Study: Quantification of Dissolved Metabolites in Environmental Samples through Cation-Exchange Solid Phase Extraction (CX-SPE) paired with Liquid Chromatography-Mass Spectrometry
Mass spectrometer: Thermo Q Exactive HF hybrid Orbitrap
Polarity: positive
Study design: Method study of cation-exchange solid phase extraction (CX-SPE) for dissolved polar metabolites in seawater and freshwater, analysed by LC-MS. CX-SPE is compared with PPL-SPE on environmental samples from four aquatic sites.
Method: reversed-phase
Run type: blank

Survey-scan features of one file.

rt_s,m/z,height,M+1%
783,303.305,5.7e4,-
783,470.224,5.5e4,-
783,254.248,5.1e4,-
784,122.060,2.1e5,-
784,422.295,2.1e5,36
784,336.735,7.0e4,-
784,339.960,6.7e4,-
784,436.343,1.5e5,36
784,159.092,5.8e4,-
784,413.266,2.0e5,24
785,95.050,1.1e5,-
785,130.522,7.2e4,-
785,392.238,2.4e5,33
785,91.030,1.9e5,-
786,122.539,6.6e4,-
786,111.522,5.3e4,-
786,138.996,1.6e5,-
787,628.195,2.5e5,55
789,102.092,1.3e5,-
790,102.027,8.3e4,-
791,423.308,2.1e5,28
791,418.353,5.3e4,-
792,352.358,8.4e4,-
792,492.427,8.4e4,28
792,101.980,6.3e4,-
793,95.050,1.1e5,-
793,124.041,7.1e4,-
794,102.092,1.3e5,-
795,102.027,1.2e5,-
796,102.041,1.0e5,-
796,122.556,6.0e4,-
796,95.050,9.0e4,-
796,91.030,1.7e5,-
796,448.400,7.3e4,-
797,111.522,6.3e4,-
797,188.564,1.7e5,-
798,94.546,1.3e5,-
799,102.092,1.4e5,-
800,122.538,6.0e4,-
801,91.030,1.6e5,-
801,102.092,1.2e5,-
802,188.564,1.5e5,-
802,94.547,9.0e4,-
803,326.840,6.4e4,-
804,102.028,8.6e4,-
804,122.556,6.1e4,-
805,124.041,7.5e4,-
806,188.564,1.7e5,-
806,95.050,9.7e4,-
806,111.522,5.8e4,-
807,91.030,1.7e5,-
807,419.316,5.7e4,40
807,102.092,1.3e5,-
809,111.522,5.7e4,-
809,91.030,1.8e5,-
809,94.546,1.2e5,-
810,122.539,5.6e4,-
811,91.030,1.6e5,-
812,111.522,5.3e4,-
813,124.041,7.6e4,-
813,102.092,1.3e5,-
815,122.556,6.3e4,-
815,91.030,1.6e5,-
816,463.426,6.1e4,-
817,95.050,8.6e4,-
817,91.030,1.8e5,-
817,188.564,1.4e5,-
818,702.214,2.0e5,66
819,122.538,6.0e4,-
820,95.050,9.9e4,-
821,102.092,1.4e5,-
822,368.154,1.1e5,-
823,95.050,9.1e4,-
828,111.522,6.2e4,-
829,124.041,6.3e4,-
830,447.347,5.1e4,-
830,95.050,7.9e4,-
831,553.391,1.3e5,39
831,576.467,7.4e4,38
831,326.208,7.1e4,-
831,91.030,1.7e5,-
832,111.522,5.2e4,-
834,95.050,9.1e4,-
834,124.041,6.5e4,-
834,111.522,5.5e4,-
835,188.564,1.4e5,-
835,388.394,5.9e4,-
836,91.030,1.8e5,-
837,368.389,1.2e5,29
837,102.092,1.2e5,-
838,111.522,5.4e4,-
839,112.018,2.6e5,-
839,102.028,9.0e4,-
839,122.539,5.7e4,-
840,670.469,6.8e4,40
841,509.505,6.0e4,42
842,122.556,5.3e4,-
843,91.030,1.6e5,-
843,111.522,5.2e4,-
844,124.042,5.8e4,-
846,101.980,5.2e4,-
846,91.030,1.7e5,-
846,776.233,1.3e5,66
847,537.536,6.0e4,-
848,484.473,1.6e5,33
848,564.430,1.3e5,28
848,569.385,5.3e4,-
852,224.113,6.3e4,-
853,91.030,1.7e5,-
853,111.522,6.2e4,-
854,519.140,6.9e4,33
854,122.539,6.4e4,-
855,132.531,2.3e5,-
856,94.547,6.1e4,-
858,411.363,6.1e4,37
859,91.030,1.6e5,-
860,124.041,5.2e4,-
860,139.988,2.3e5,-
860,111.522,6.7e4,-
861,91.030,1.6e5,-
861,102.028,6.7e4,-
861,698.500,7.9e4,40
861,132.035,7.3e4,-
863,91.030,1.6e5,-
863,111.522,5.9e4,-
863,582.594,1.9e5,36
864,559.518,2.9e5,37
864,636.641,6.3e4,47
865,91.030,1.5e5,-
866,102.028,7.1e4,-
866,122.539,5.8e4,-
867,111.522,6.1e4,-
869,447.348,1.0e5,-
870,91.030,1.6e5,-
871,850.252,1.0e5,73
873,91.030,1.6e5,-
874,91.030,1.6e5,-
874,130.159,6.6e4,-
874,132.048,1.4e5,-
874,141.984,8.1e4,-
875,329.215,5.3e4,-
875,318.210,2.9e5,41
875,553.370,1.5e5,36
876,338.724,9.1e4,47
877,183.010,6.7e4,-
879,111.522,5.6e4,-
880,447.347,9.9e4,-
881,214.943,1.6e5,-
881,111.522,6.2e4,-
881,181.015,1.5e5,-
883,132.035,6.7e4,-
885,587.550,2.3e5,43
885,610.625,1.2e5,50
886,91.030,1.7e5,-
886,184.986,6.1e4,-
886,111.522,6.0e4,-
889,216.940,1.1e5,-
889,102.028,6.6e4,-
889,91.030,1.6e5,-
891,685.437,3.0e5,45
891,412.744,9.2e4,66
891,392.231,6.4e4,32
895,111.522,5.2e4,-
897,91.030,1.7e5,-
897,199.054,7.2e4,-
897,111.522,5.5e4,-
897,215.090,1.3e5,-
897,188.564,1.2e5,-
897,216.097,1.0e5,-
898,228.232,7.4e4,-
898,209.108,1.6e5,-
898,207.018,8.0e4,-
900,105.045,1.2e5,-
901,114.128,5.6e4,-
902,91.030,1.6e5,-
902,233.872,1.0e5,-
905,138.092,6.4e4,-
905,593.599,2.0e5,42
905,111.522,6.3e4,-
905,615.581,6.0e4,33
906,684.204,3.6e5,60
907,111.522,5.5e4,-
908,230.118,6.2e4,-
908,215.090,1.0e5,-
909,101.116,3.5e5,-
909,679.432,1.4e5,45
909,231.875,1.0e5,-
909,291.831,6.7e4,-
910,132.102,2.1e5,-
910,110.522,1.3e5,-
911,152.107,2.6e5,-
911,216.095,6.6e4,-
912,110.060,1.4e5,-
913,91.030,1.6e5,-
914,155.154,2.8e5,-
915,289.834,5.9e4,-
915,210.113,1.3e5,-
918,91.030,1.5e5,-
919,110.522,1.2e5,-
920,216.097,6.6e4,-
921,110.522,1.0e5,-
923,206.154,2.8e5,-
924,110.522,8.5e4,-
925,110.522,9.0e4,-
928,110.522,9.9e4,-
929,316.155,8.9e4,-
929,758.223,1.8e5,68
931,514.317,5.4e4,-
933,110.522,8.9e4,-
935,110.521,8.0e4,-
936,110.522,8.9e4,-
941,110.522,7.5e4,-
943,264.160,1.4e5,-
944,568.567,2.8e5,-
945,569.571,1.1e5,-
946,110.522,7.6e4,-
947,268.064,7.3e4,-
949,91.030,1.3e5,-
950,832.242,9.8e4,80
951,358.980,5.7e4,-
957,110.522,5.5e4,-
958,110.522,5.7e4,-
960,195.124,6.1e4,-
960,110.522,5.6e4,-
963,110.522,5.2e4,-
978,181.012,9.2e4,-
978,596.599,6.8e4,43
982,297.936,5.1e4,-
986,266.938,6.6e4,-
998,354.932,5.4e4,-
1006,223.989,2.5e5,-
1013,233.201,8.3e4,-
1015,97.084,1.2e5,-
1018,187.127,3.2e5,-
1018,162.907,1.0e5,-
1018,203.934,7.5e4,-
1023,432.239,1.1e5,-
1024,229.068,2.7e5,-
1024,228.084,1.9e5,-
1036,437.194,6.2e4,-
1038,260.150,3.6e5,-
1040,283.135,7.9e4,-
1042,250.090,6.3e4,-
1043,236.162,5.1e4,-
1045,217.106,7.9e4,-
1046,214.180,9.9e4,-
1051,93.058,5.7e4,-
1052,210.113,6.4e4,-
1055,277.018,5.8e4,-
1059,250.178,1.4e5,-
1061,210.113,6.0e4,-
1062,233.111,9.5e4,-
1064,210.113,6.2e4,-
1065,458.197,6.2e4,-
1067,365.230,8.5e4,-
1071,360.275,6.1e4,-
1072,455.095,6.6e4,-
1073,214.123,8.3e4,-
1074,108.081,2.3e5,-
1075,395.241,9.0e4,23
1075,450.140,7.0e4,-
1077,200.147,1.4e5,-
1077,437.215,8.4e4,-
1077,146.980,2.1e5,-
1078,137.107,3.9e5,-
1078,101.108,3.6e5,-
1078,195.088,3.5e5,-
1078,168.150,3.5e5,-
1078,183.124,3.4e5,-
1078,233.151,3.4e5,-
1078,220.156,3.4e5,-
1078,207.161,3.3e5,-
1078,218.140,3.1e5,-
1078,194.104,3.1e5,-
1078,208.156,3.1e5,-
1078,156.113,2.9e5,-
1078,196.119,2.8e5,-
1078,195.124,2.7e5,-
1078,182.129,2.6e5,-
1078,205.145,2.5e5,-
1078,216.125,2.5e5,-
1078,183.161,2.4e5,-
1078,142.134,2.4e5,-
1078,205.120,2.3e5,-
1078,196.156,2.3e5,-
1078,185.140,2.3e5,-
1078,247.167,2.2e5,-
1078,234.171,2.1e5,-
1078,247.130,2.0e5,-
1078,135.092,1.9e5,-
1078,197.140,1.9e5,-
1078,221.151,1.8e5,-
1078,203.104,1.8e5,-
1078,224.114,1.8e5,-
1078,192.088,1.7e5,-
1078,236.114,1.7e5,-
1078,114.111,1.7e5,-
1078,224.151,1.7e5,-
1078,232.156,1.7e5,-
1078,193.128,1.7e5,-
1078,258.147,1.6e5,-
1078,141.139,1.6e5,-
1078,184.144,1.6e5,-
1078,180.113,1.6e5,-
1078,196.145,1.6e5,-
1078,235.130,1.6e5,-
1078,234.135,1.5e5,-
1078,211.083,1.5e5,-
1078,129.122,1.4e5,-
1078,209.140,1.4e5,-
1078,244.131,1.3e5,-
1078,203.129,1.2e5,-
1078,250.130,1.2e5,-
1078,230.140,1.1e5,-
1078,275.198,1.0e5,-
1078,277.214,8.8e4,-
1079,173.082,3.5e5,-
1079,222.099,2.2e5,-
1079,223.155,1.5e5,-
1079,221.140,1.3e5,-
1079,265.141,1.3e5,-
1079,225.135,1.3e5,-
1079,147.079,1.3e5,-
1079,233.115,1.2e5,-
